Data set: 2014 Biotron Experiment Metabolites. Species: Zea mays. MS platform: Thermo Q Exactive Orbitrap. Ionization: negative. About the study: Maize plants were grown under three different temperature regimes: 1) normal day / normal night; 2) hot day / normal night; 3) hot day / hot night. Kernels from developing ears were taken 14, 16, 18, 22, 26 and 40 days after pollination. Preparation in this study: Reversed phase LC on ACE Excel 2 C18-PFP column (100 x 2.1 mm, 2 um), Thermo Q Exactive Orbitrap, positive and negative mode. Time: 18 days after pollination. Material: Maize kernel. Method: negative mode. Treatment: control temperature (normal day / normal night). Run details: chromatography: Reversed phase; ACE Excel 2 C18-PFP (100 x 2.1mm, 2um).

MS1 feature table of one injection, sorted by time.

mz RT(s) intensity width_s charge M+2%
187.9286 1021 8.9e4 5 - -
180.9345 1021 8.9e4 3 - -
194.0343 1021 8.8e4 3 - -
173.0339 1021 8.7e4 3 - -
94.0123 1021 8.4e4 5 - -
199.9290 1021 8.3e4 5 - -
174.9476 1021 7.9e4 4 - -
194.9422 1021 7.8e4 2 - -
163.9683 1021 7.8e4 6 - -
151.9318 1021 7.8e4 11 - -
199.0624 1021 7.7e4 4 - -
151.0622 1021 7.5e4 1 - -
235.0733 1021 7.4e4 4 - -
185.9491 1021 7.2e4 5 - -
213.0531 1021 6.8e4 2 - -
207.9309 1021 6.5e4 5 - -
198.0538 1021 5.6e4 2 - -
162.0671 1021 5.5e4 3 - -
114.9492 1021 5.1e4 5 - -
137.0235 1021 5.1e4 4 - -
110.9497 1021 4.7e4 4 - -
211.0621 1021 4.3e4 1 - -
183.0311 1022 1.7e5 4 - -
153.0329 1022 1.5e5 2 - -
197.0702 1022 8.7e4 5 - -
123.0437 1022 8.4e4 6 - -
149.9449 1022 8.1e4 6 - -
191.0571 1022 7.8e4 4 - -
195.0308 1022 6.6e4 4 - -
97.0278 1022 5.4e4 7 - -
185.0829 1022 5.4e4 6 - -
233.0581 1022 5.0e4 2 - -
192.9709 1022 4.8e4 5 - -
199.0497 1022 4.7e4 3 - -
165.0203 1022 3.9e5 8 - -
96.0325 1022 3.8e5 6 - -
231.9311 1022 2.2e5 4 - -
126.0098 1022 1.9e5 13 - -
192.0313 1022 1.3e5 6 - -
210.0783 1022 1.1e5 4 - -
182.0594 1022 1.0e5 7 - -
178.0284 1022 9.1e4 8 - -
187.9414 1022 8.7e4 4 - -
186.0544 1022 7.9e4 5 - -
176.0462 1022 7.2e4 4 - -
220.0624 1022 6.8e4 6 - -
190.0156 1022 5.3e4 8 - -
82.0166 1022 3.7e5 9 - -
156.0439 1022 3.6e5 7 - -
105.0455 1022 3.1e5 11 - -
125.0355 1022 3.1e5 6 - -
156.0565 1022 3.0e5 6 - -
183.9340 1022 2.8e5 4 - -
84.0085 1022 2.8e5 11 - -
186.9337 1022 2.4e5 4 - -
179.0360 1022 2.1e5 7 - -
138.0097 1022 1.7e5 11 - -
168.0563 1022 1.5e5 7 - -
180.0439 1022 1.3e5 7 - -
152.0253 1022 1.3e5 10 - -
202.9285 1022 1.2e5 4 - -
145.9310 1022 1.2e5 7 - -
162.9479 1022 1.0e5 5 - -
179.0235 1022 9.9e4 5 - -
226.9523 1022 8.7e4 5 - -
79.0057 1022 7.7e4 5 - -
208.9530 1022 6.8e4 6 - -
78.0091 1022 5.8e4 7 - -
213.9372 1022 5.1e4 2 - -
227.9478 1022 4.9e4 4 - -
108.9492 1023 3.6e5 7 - -
109.9418 1023 2.7e5 7 - -
123.9495 1023 2.1e5 7 - -
159.0435 1023 9.5e4 4 - -
148.0270 1023 7.1e4 3 - -
122.0249 1023 7.0e4 9 - -
130.0173 1023 1.2e5 4 - -
159.9606 1023 8.5e4 7 - -
133.0644 1023 7.1e4 6 - -
182.0357 1023 7.0e4 6 - -
116.0382 1023 7.0e4 5 - -
137.9525 1023 6.9e4 6 - -
130.0534 1023 5.5e4 5 - -
147.9477 1023 5.5e4 6 - -
204.0311 1023 5.2e4 6 - -
150.9435 1023 4.4e4 5 - -
121.0237 1023 1.5e5 10 - -
193.0518 1023 1.2e5 6 - -
176.9633 1023 1.0e5 6 - -
142.9440 1023 5.6e4 5 - -
145.9450 1023 5.6e4 6 - -
194.0593 1023 5.1e4 6 - -
128.9285 1024 9.4e4 8 - -
141.0456 1024 8.6e4 8 - -
100.9332 1024 5.9e4 11 - -
198.0659 1024 3.8e4 2 - -
85.0037 1024 3.5e5 9 - -
104.0013 1024 1.9e5 11 - -
147.0198 1024 1.7e5 9 - -
76.0060 1024 7.6e4 12 - -
98.0118 1024 7.4e4 8 - -
185.9366 1024 6.2e4 6 - -
93.0327 1024 3.1e5 7 - -
103.0298 1024 2.9e5 10 - -
104.0377 1024 2.7e5 11 - -
140.0127 1024 2.3e5 10 - -
166.0408 1024 1.7e5 8 - -
129.0457 1024 1.4e5 7 - -
131.0485 1024 1.3e5 8 - -
131.0255 1024 1.3e5 5 - -
140.9523 1024 1.3e5 9 - -
77.0138 1024 1.2e5 14 - -
166.9548 1024 1.2e5 7 - -
126.0221 1024 1.1e5 3 - -
152.0128 1024 1.1e5 8 - -
120.0522 1024 1.1e5 9 - -
164.0253 1024 1.1e5 7 - -
111.9373 1024 9.9e4 7 - -
122.9650 1024 9.6e4 7 - -
166.0282 1024 9.1e4 9 - -
82.9714 1024 7.9e4 9 - -
163.9554 1024 6.6e4 9 - -
145.0236 1024 4.4e4 6 - -
133.0044 1024 4.2e4 7 - -
117.0457 1025 3.3e5 10 - -
133.9448 1025 2.4e5 11 - -
141.0330 1025 2.2e5 10 - -
153.0330 1025 1.9e5 8 - -
89.9981 1025 1.6e5 7 - -
112.0065 1025 1.4e5 13 - -
136.9448 1025 1.4e5 7 - -
184.9420 1025 1.3e5 5 - -
93.0453 1025 1.0e5 11 - -
203.9364 1025 8.4e4 4 - -
136.0278 1025 7.0e4 13 - -
130.0045 1025 6.3e4 9 - -
83.0007 1025 6.2e4 12 - -
192.0440 1025 5.7e4 6 - -
103.9470 1025 5.4e4 3 - -
200.9370 1025 5.3e4 3 - -
129.9363 1025 5.0e4 9 - -
129.0096 1025 4.9e4 11 - -
167.9499 1025 4.8e4 7 - -
109.0166 1025 4.5e4 5 - -
118.0535 1025 4.3e4 6 - -
157.9309 1025 4.2e4 5 - -
182.9497 1025 4.1e4 3 - -
126.9366 1025 2.2e5 11 - -
107.9414 1025 1.3e5 9 - -
112.0150 1025 9.7e4 8 - -
137.0144 1025 5.4e4 10 - -
153.9474 1025 4.6e4 7 - -
161.9400 1025 4.3e4 3 - -
141.9472 1025 3.4e4 9 - -
178.9422 1025 3.3e4 3 - -
80.9743 1025 1.9e5 9 - -
110.0119 1025 6.9e4 9 - -
181.0714 1025 6.7e4 12 - -
162.9822 1025 6.6e4 10 - -
138.0671 1025 5.2e4 7 - -
82.0292 1026 1.0e5 15 - -
103.9199 1026 4.4e4 11 - -
115.0174 1026 1.3e5 12 - -
151.0174 1026 5.5e4 10 - -
162.9603 1026 4.0e4 4 - -
143.9532 1026 3.9e4 7 - -
125.9287 1026 2.3e5 13 - -
138.9366 1026 1.5e5 8 - -
123.9367 1026 1.5e5 6 - -
126.0223 1026 1.4e5 10 - -
149.9397 1026 1.2e5 13 - -
130.0174 1026 1.0e5 6 - -
103.0129 1026 5.7e4 7 - -
124.9529 1026 3.4e4 6 - -
87.0195 1027 2.0e5 6 - -
124.9443 1027 2.0e5 10 - -
135.9369 1027 1.9e5 11 - -
139.0300 1027 1.1e5 12 - -
140.9396 1027 7.8e4 12 - -
147.9605 1027 7.5e4 9 - -
134.9529 1027 7.4e4 10 - -
139.9318 1027 4.6e4 11 - -
114.0308 1027 4.1e4 6 - -
109.9337 1027 3.7e5 11 - -
99.9254 1027 2.4e5 16 - -
119.9420 1027 2.3e5 9 - -
117.9502 1027 9.3e4 10 - -
133.9996 1027 4.6e4 6 - -
139.0174 1027 4.2e4 9 - -
150.9602 1027 4.1e4 6 - -
100.9256 1027 4.0e4 9 - -
194.0343 1027 3.5e4 4 - -
142.0045 1027 3.5e4 5 - -
157.9186 1027 6.3e4 10 - -
138.9600 1028 5.2e4 10 - -
148.9684 1028 3.8e4 8 - -
123.0073 1028 3.6e4 11 - -
128.0381 1029 8.6e4 7 - -
120.0331 1029 8.1e4 4 - -
115.0511 1029 1.2e5 11 - -
